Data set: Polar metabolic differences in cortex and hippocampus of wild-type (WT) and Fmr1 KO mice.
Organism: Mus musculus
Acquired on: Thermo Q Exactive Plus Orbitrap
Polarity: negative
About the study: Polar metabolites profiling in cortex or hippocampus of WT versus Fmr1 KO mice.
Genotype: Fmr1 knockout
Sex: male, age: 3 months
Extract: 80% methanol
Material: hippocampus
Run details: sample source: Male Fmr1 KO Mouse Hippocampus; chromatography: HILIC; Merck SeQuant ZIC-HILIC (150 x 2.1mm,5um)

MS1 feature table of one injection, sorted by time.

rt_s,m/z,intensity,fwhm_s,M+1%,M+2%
832,81.044,1.2e5,7,-,-
832,160.051,1.1e5,9,-,-
832,110.035,1.0e5,9,-,-
832,137.035,1.0e5,7,-,-
832,177.077,9.6e4,9,-,-
832,173.046,9.6e4,9,-,-
832,172.062,9.0e4,9,-,-
832,198.078,7.8e4,9,-,-
832,190.073,7.7e4,7,-,-
832,146.071,7.6e4,7,-,-
836,128.034,5.2e5,12,-,-
841,121.040,3.2e5,23,-,-
844,254.982,1.2e5,26,-,-
844,674.885,9.5e4,11,-,-
845,114.932,1.5e5,20,-,-
846,714.585,7.4e4,7,-,-
849,128.034,4.9e5,4,-,-
849,143.107,3.1e5,32,-,-
849,129.091,2.5e5,16,-,-
851,145.051,2.3e5,10,-,-
851,131.035,1.6e5,6,-,-
852,88.039,3.7e5,6,-,-
855,128.034,5.0e5,15,-,-
855,116.070,2.4e5,69,-,-
855,101.023,2.0e5,196,-,-
862,143.107,3.1e5,25,-,-
862,121.040,2.6e5,9,-,-
864,129.091,2.7e5,10,-,-
865,88.039,3.8e5,19,-,-
865,208.934,8.6e4,149,-,-
867,145.051,2.6e5,12,-,-
867,131.035,1.9e5,12,-,-
867,157.051,1.5e5,12,-,-
867,130.040,1.5e5,15,-,-
867,107.024,1.1e5,10,-,-
867,119.024,7.4e4,13,-,-
868,124.050,8.8e4,12,-,-
871,78.958,5.6e5,10,-,-
871,83.024,2.8e5,10,-,-
871,122.035,2.1e5,10,-,-
